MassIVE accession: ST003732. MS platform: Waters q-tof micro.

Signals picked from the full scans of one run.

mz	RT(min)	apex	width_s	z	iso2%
586.541	5.75	2.4e4	2	1	9
603.536	5.75	2.1e4	4	-	-
607.470	5.75	1.3e4	3	1	18
617.512	5.75	1.4e5	4	1	10
313.275	5.75	1.1e5	3	1	3
339.290	5.75	8.8e4	3	1	-
577.520	5.75	6.7e4	3	1	10
591.497	5.75	4.8e4	2	1	8
633.486	5.75	4.8e4	5	1	-
638.573	5.75	5.8e4	4	-	-
972.736	5.77	1.3e4	2	1	20
816.649	5.77	3.0e5	5	1	15
732.588	5.78	1.5e4	6	1	-
842.664	5.78	1.7e5	4	1	15
826.669	5.78	4.0e4	3	1	16
838.632	5.78	4.4e4	5	1	17
864.647	5.78	2.7e4	3	1	-
813.686	5.81	2.9e5	2	1	15
835.668	5.81	5.7e4	2	1	16
868.681	5.81	3.5e4	6	1	-
790.634	5.82	2.1e5	3	1	13
812.617	5.82	3.4e4	3	-	-
642.580	5.85	3.2e4	3	1	13
788.664	5.85	3.1e4	3	1	-
658.554	5.85	1.6e4	3	1	-
602.589	5.86	3.8e4	3	1	11
620.598	5.86	1.7e4	3	1	10
678.652	5.86	1.4e4	3	1	-
787.670	5.86	4.0e4	2	-	-
850.638	5.87	1.8e4	3	1	-
628.604	5.89	1.0e5	3	1	13
668.596	5.89	7.5e4	3	1	13
646.614	5.89	6.1e4	3	1	-
704.668	5.89	4.0e4	3	1	13
684.570	5.89	3.2e4	3	1	22
800.618	5.91	2.5e4	3	1	17
616.565	5.91	2.1e4	2	1	11
576.572	5.91	3.9e4	3	1	9
876.684	5.91	1.8e4	3	1	24
594.583	5.91	1.6e4	2	1	11
824.619	5.92	1.3e4	3	1	-
602.588	5.93	3.4e4	3	1	11
782.606	5.93	2.2e4	2	1	22
642.580	5.93	1.9e4	3	1	12
620.597	5.93	1.6e4	2	1	12
810.682	5.94	9.6e4	2	1	17
846.674	5.94	1.3e4	2	1	-
832.663	5.94	9.6e4	3	1	15
792.671	5.94	4.6e4	2	1	18
648.627	5.94	1.3e4	2	1	-
848.639	5.94	2.3e4	3	1	-
748.586	5.95	2.8e4	2	1	15
774.601	5.95	2.1e4	4	1	16
852.682	5.95	1.5e4	2	1	-
806.649	5.99	3.8e4	2	1	-
815.701	5.99	2.0e4	3	1	18
766.657	5.99	1.8e4	2	1	14
784.666	5.99	3.3e4	2	1	16
704.667	6.00	2.2e4	3	1	13
628.604	6.00	4.3e4	2	1	-
646.614	6.00	2.8e4	3	1	-
852.684	6.08	3.6e4	3	1	21
803.673	6.09	3.5e4	6	1	-
656.596	6.09	3.7e4	3	1	12
672.570	6.09	2.4e4	3	1	21
616.604	6.09	5.5e4	2	1	13
634.613	6.09	2.8e4	2	1	11
801.685	6.09	1.4e4	3	-	-
692.667	6.10	2.5e4	2	1	-
802.670	6.10	6.8e4	5	-	-
822.675	6.10	2.3e4	2	1	-
647.459	6.11	6.7e5	2	1	10
828.686	6.11	1.6e4	6	1	25
776.653	6.11	7.4e4	2	1	14
648.628	6.13	1.3e4	4	1	-
603.534	6.16	1.5e4	3	1	-
313.274	6.17	1.3e4	5	1	-
577.517	6.18	1.6e4	2	1	-
920.711	6.18	1.6e4	3	1	21
537.524	6.18	1.5e4	2	1	8
844.679	6.20	9.5e4	3	1	17
870.695	6.21	1.2e5	3	1	18
892.678	6.21	1.4e4	3	1	-
645.542	6.21	3.7e4	4	1	11
619.527	6.21	2.7e4	2	1	11
661.517	6.21	2.5e4	4	1	17
896.711	6.21	2.2e4	4	1	19
640.588	6.21	2.2e4	4	1	23
635.501	6.21	1.4e4	2	1	16
341.305	6.21	1.4e4	3	1	-
894.694	6.23	1.4e4	2	1	-
856.619	6.25	3.2e4	3	-	-
840.645	6.26	2.1e5	3	1	14
818.664	6.26	2.3e6	3	1	14
818.954	6.26	4.2e4	2	-	-
857.624	6.26	1.6e4	3	1	15
819.122	6.26	1.5e4	2	-	-
908.634	6.27	3.2e4	3	1	17
876.716	6.28	1.3e4	4	1	24
686.585	6.30	4.1e4	4	-	-
815.700	6.31	7.3e4	2	1	18
648.629	6.31	6.2e5	2	1	11
707.685	6.31	3.7e4	4	-	-
630.619	6.32	1.2e6	2	1	10
670.611	6.32	1.6e5	3	1	12
828.649	6.32	2.0e4	3	1	15
687.588	6.32	1.9e4	4	-	-
692.666	6.32	1.9e4	4	1	14
706.682	6.33	7.5e4	4	-	-
852.648	6.34	1.3e4	3	1	-
644.595	6.36	7.0e4	3	1	10
660.569	6.36	2.3e4	3	1	18
604.603	6.37	2.2e5	2	1	10
622.613	6.37	1.1e5	2	1	11
680.666	6.37	4.1e4	3	1	12
802.633	6.38	1.7e4	3	1	14
794.687	6.42	2.9e4	2	1	14
812.698	6.42	5.6e4	2	1	18
834.680	6.42	5.6e4	2	1	17
850.654	6.42	1.5e4	2	1	-
650.644	6.46	8.5e4	2	1	11
672.626	6.46	4.8e4	3	1	13
708.697	6.46	1.9e4	2	1	12
688.599	6.47	2.3e4	3	1	20
630.618	6.49	1.6e4	3	-	-
670.611	6.49	2.2e4	2	1	-
648.628	6.49	1.3e4	3	1	-
624.629	6.51	1.8e4	2	1	11
646.613	6.52	1.4e4	2	1	-
804.684	6.52	2.7e4	2	1	16
830.700	6.52	1.8e4	5	1	-
684.627	6.52	1.5e4	3	1	-
644.633	6.52	1.2e4	3	1	-
602.551	6.54	1.3e4	2	1	-
618.618	6.58	5.3e4	2	1	10
658.611	6.58	4.7e4	3	1	10
636.630	6.58	2.9e4	2	1	12
674.584	6.58	2.2e4	3	1	20
694.681	6.58	2.1e4	3	1	12
898.726	6.60	5.3e4	3	1	19
922.726	6.62	1.3e4	3	1	-
846.695	6.65	5.6e4	2	1	16
872.710	6.66	5.9e4	6	1	18
976.772	6.69	1.5e4	3	1	24
1002.788	6.70	2.1e4	6	1	23
658.650	6.72	1.8e4	3	1	15
676.660	6.72	1.4e4	3	1	-
698.643	6.72	2.1e4	3	1	14
830.664	6.77	2.4e4	2	1	15
1028.805	6.77	2.3e4	3	1	26
672.626	6.77	1.3e5	3	1	12
688.601	6.77	3.2e4	5	1	21
632.634	6.77	4.7e5	2	1	11
650.644	6.77	2.7e5	2	1	11
708.698	6.77	7.3e4	3	1	14
694.681	6.78	1.5e4	3	-	-
726.659	6.86	1.1e5	3	1	12
739.656	6.86	5.0e4	3	1	15
698.629	6.86	1.8e6	2	1	11
703.584	6.86	1.9e5	3	1	11
719.559	6.86	1.4e5	4	1	18
467.409	6.86	1.2e5	2	1	6
698.896	6.86	1.6e4	1	-	-
725.640	6.87	1.8e4	3	-	-
652.660	6.90	3.8e4	2	1	11
674.642	6.90	1.5e4	3	1	18
882.733	6.92	3.4e4	2	1	25
903.662	6.92	2.0e4	3	1	26
926.758	6.96	3.5e4	3	1	21
978.789	6.99	1.3e4	3	1	19
874.728	7.01	6.1e4	2	1	19
900.743	7.01	5.6e4	3	1	17
1004.806	7.02	2.5e4	4	1	26
1030.822	7.03	2.8e4	3	1	25
764.678	7.06	2.0e4	5	1	-
785.608	7.06	1.4e4	4	-	-
738.662	7.07	3.0e4	3	1	17
759.591	7.07	1.9e4	3	1	-
743.617	7.07	1.6e4	3	1	14
850.709	7.12	2.2e4	2	1	22
871.638	7.12	2.0e4	3	1	28
855.665	7.12	1.7e4	3	1	23
660.667	7.14	1.5e4	2	1	15
700.659	7.14	1.4e4	3	1	13
908.747	7.22	4.5e4	2	1	21
901.649	7.22	3.5e4	2	1	31
907.731	7.22	2.0e4	3	-	-
880.719	7.22	1.1e5	2	1	23
885.675	7.22	8.1e4	3	1	23
863.693	7.22	5.7e4	2	1	23
921.746	7.22	5.2e4	2	1	29
197.082	7.22	4.9e4	2	1	-
367.337	7.26	4.4e4	3	1	-
928.774	7.29	5.7e4	3	1	20
981.809	7.29	1.4e4	4	1	11
832.698	7.29	2.5e5	2	1	21
954.790	7.29	5.8e4	3	1	22
854.681	7.29	3.8e4	2	1	21
894.621	7.29	1.4e4	3	1	65
870.655	7.30	2.1e4	2	1	30
980.806	7.30	2.1e4	4	-	-
1006.822	7.30	2.1e4	3	1	26
1032.838	7.31	1.7e4	4	1	-
902.760	7.34	3.4e4	3	1	19
792.709	7.38	2.2e4	4	-	-
793.711	7.39	1.3e4	6	1	28
771.648	7.39	1.6e4	4	1	18
766.693	7.40	3.6e4	4	1	22
787.622	7.40	1.5e4	4	1	24
740.678	7.41	1.6e4	3	1	12
818.725	7.42	1.2e4	8	1	42
942.790	7.44	1.2e4	3	1	29
575.505	7.44	2.5e4	6	1	-
920.772	7.47	1.4e4	7	1	-
894.755	7.48	1.6e4	2	1	-
946.787	7.52	1.2e4	4	1	40
982.820	7.58	3.4e4	3	1	21
956.804	7.58	3.8e4	2	1	23
846.715	7.58	1.7e4	3	1	20
896.771	7.59	1.7e4	9	1	-
233.227	7.61	1.7e4	3	1	-
189.164	7.61	1.6e4	3	-	-
259.243	7.61	1.6e4	3	1	-
586.557	7.62	6.4e4	3	1	9
1155.080	7.62	5.2e4	3	1	38
1138.054	7.62	2.4e4	3	1	39
937.876	7.62	1.4e4	3	1	24
287.274	7.62	1.4e4	3	1	-
369.353	7.62	1.3e6	3	1	4
1160.035	7.62	7.0e4	3	1	41
161.133	7.62	4.5e4	3	1	-
147.117	7.62	2.9e4	3	1	-
149.133	7.62	2.2e4	3	1	-
257.227	7.62	1.7e4	3	-	-
243.211	7.62	2.7e4	3	1	-
135.117	7.62	2.4e4	3	1	-
591.512	7.62	2.4e4	4	1	10
175.149	7.62	2.2e4	3	1	-
203.180	7.62	1.7e4	3	1	-
219.212	7.62	1.3e4	3	-	-
215.180	7.62	1.2e4	3	1	-
714.618	7.65	1.2e4	2	1	-
820.739	7.70	8.7e4	5	1	21
825.695	7.70	1.9e4	5	1	19
794.724	7.70	7.6e4	3	1	18
799.680	7.71	2.0e4	3	1	16
872.771	7.71	4.1e4	9	-	-
768.708	7.72	3.0e4	2	1	14
846.755	7.72	6.6e4	6	1	25
873.774	7.72	2.7e4	9	1	-
851.711	7.73	2.1e4	7	1	17
948.803	7.76	3.2e4	3	1	-
877.727	7.76	1.5e4	9	1	-
922.786	7.78	4.4e4	3	1	-
927.743	7.78	1.7e4	3	1	-
896.772	7.78	1.8e4	3	1	-
716.635	7.81	1.6e4	2	1	23
370.356	7.81	2.4e4	3	1	-
695.574	7.82	1.4e4	3	1	13
690.619	7.82	1.4e4	2	1	14
834.755	7.83	1.5e4	6	1	24
950.818	7.86	2.4e4	8	1	-
1010.852	7.86	4.0e4	3	1	24
984.836	7.87	6.3e4	3	1	21
924.803	7.87	6.7e4	4	1	30
929.758	7.87	2.3e4	4	1	27
945.733	7.88	2.1e4	4	1	-
965.829	7.88	1.3e4	4	1	26
939.814	7.89	1.5e4	3	1	-
898.787	7.90	6.9e4	3	1	-
903.743	7.90	2.7e4	3	1	-
919.717	7.90	2.2e4	3	1	-
895.715	7.94	2.3e4	8	1	28
915.814	7.95	2.5e4	7	1	19
879.742	7.95	5.0e4	6	1	20
869.701	7.95	2.1e4	7	1	-
874.786	7.96	2.0e5	6	1	29
889.798	7.96	2.8e4	6	-	-
853.726	7.97	7.0e4	6	1	18
848.770	7.97	3.5e5	4	1	21
890.801	7.98	1.8e4	6	1	9
369.352	7.98	8.2e4	8	1	5
822.755	7.99	2.6e5	3	1	18
900.802	7.99	9.0e4	6	1	33
843.684	7.99	1.6e4	3	1	25
827.710	7.99	5.2e4	3	1	16
796.739	8.00	7.1e4	2	1	16
801.696	8.00	1.6e4	2	1	17
692.635	8.03	1.4e4	3	1	15
905.758	8.04	2.2e4	7	1	-
924.801	8.05	1.6e4	2	1	-
952.832	8.06	3.4e4	7	1	-
718.649	8.07	2.1e4	2	1	17
926.817	8.09	6.4e4	7	1	-
931.772	8.09	2.3e4	5	1	-
888.800	8.09	2.1e4	6	-	-
947.745	8.09	1.3e4	5	1	-
862.785	8.10	3.8e4	3	1	-
867.741	8.10	1.4e4	4	1	24
836.770	8.12	2.7e4	3	1	21
1012.866	8.13	1.5e4	3	1	19
957.788	8.13	1.2e4	7	-	-
923.747	8.20	3.0e4	4	1	28
943.844	8.20	2.7e4	4	1	-
907.773	8.20	4.5e4	5	1	24
930.842	8.21	2.5e4	6	1	-
902.817	8.21	2.6e5	4	1	-
917.829	8.22	5.1e4	3	1	-
897.731	8.22	4.4e4	4	1	29
881.757	8.22	8.1e4	4	1	20
876.801	8.23	6.4e5	3	1	22
929.835	8.23	3.4e4	8	-	-
850.785	8.25	6.4e5	3	1	19
891.812	8.25	4.2e4	3	1	-
871.715	8.25	3.4e4	3	1	29
855.741	8.25	8.8e4	3	1	18
824.770	8.27	4.0e5	2	1	16
829.725	8.27	6.1e4	3	1	18
865.798	8.27	2.3e4	3	1	23
845.700	8.27	1.7e4	3	1	23
668.634	8.28	2.9e4	3	1	12
673.590	8.28	1.8e4	3	1	-
369.352	8.29	2.5e5	4	1	4
928.833	8.29	4.7e4	8	-	-
954.848	8.32	3.0e4	6	1	30
916.832	8.32	1.6e4	4	-	-
890.818	8.33	3.3e4	4	-	-
864.802	8.36	2.4e4	5	-	-
935.804	8.43	2.1e4	4	1	27
951.779	8.43	1.4e4	3	1	33
930.850	8.44	5.1e4	5	1	-
909.789	8.45	4.7e4	3	1	21
925.763	8.45	3.1e4	3	1	29
945.861	8.45	2.5e4	3	1	22
932.858	8.45	2.4e4	4	1	-
904.834	8.47	1.9e5	3	1	30
883.774	8.48	5.2e4	3	-	-
899.748	8.48	3.6e4	3	1	26
878.818	8.48	2.8e5	3	1	22
919.845	8.48	3.2e4	3	1	24
884.778	8.49	3.4e4	3	1	-
852.803	8.50	2.3e5	2	1	17
893.830	8.50	2.4e4	3	1	21
857.759	8.51	4.6e4	3	1	18
873.733	8.51	3.1e4	2	1	25
862.824	8.55	1.9e4	3	1	-
867.783	8.56	1.5e4	3	1	21
563.541	8.57	1.6e4	3	1	15
841.764	8.58	2.8e4	3	1	19
836.808	8.58	3.4e4	3	1	23
369.353	8.59	5.6e4	4	1	4
537.525	8.60	2.4e4	2	1	7
815.748	8.60	2.2e4	2	1	17
810.792	8.60	1.9e4	2	1	17
958.881	8.65	1.6e4	4	1	-
932.866	8.67	3.1e4	3	1	-
937.821	8.67	1.5e4	3	1	-
927.781	8.69	1.7e4	3	-	-
911.805	8.70	1.9e4	3	1	22
906.850	8.70	4.6e4	3	1	25
880.835	8.72	5.5e4	2	1	21
885.791	8.72	2.2e4	2	1	17
901.764	8.72	2.0e4	2	1	26
869.794	8.79	1.5e4	3	1	20
864.839	8.80	1.5e4	3	1	33
369.352	8.81	1.7e4	3	1	-
838.824	8.81	1.5e4	3	1	19
843.778	8.82	1.5e4	2	1	17
565.557	8.82	1.2e4	3	1	-
986.912	8.84	1.4e4	3	1	34
960.896	8.86	2.2e4	3	1	27
934.882	8.89	1.3e4	3	1	28
369.352	9.04	3.7e4	3	1	-
988.928	9.04	2.3e4	3	1	25
962.912	9.08	1.6e4	3	1	27
950.911	9.19	6.6e4	2	1	24
955.866	9.19	2.1e4	2	1	29
971.841	9.19	1.7e4	3	1	30
1016.958	9.23	1.5e4	4	1	29
369.352	9.24	4.4e4	3	1	4
884.821	9.24	3.8e4	2	1	24
910.838	9.25	3.4e4	2	1	27
990.942	9.25	2.0e4	3	1	28
912.854	9.42	4.0e4	2	1	24
369.352	9.42	3.6e4	3	1	5
886.839	9.42	1.8e4	2	1	26
938.870	9.43	1.6e4	2	1	34
1073.022	9.54	1.6e4	3	1	29
369.352	9.60	3.0e4	3	1	5
369.352	9.78	3.4e4	3	1	-
369.353	9.93	1.5e4	2	1	-
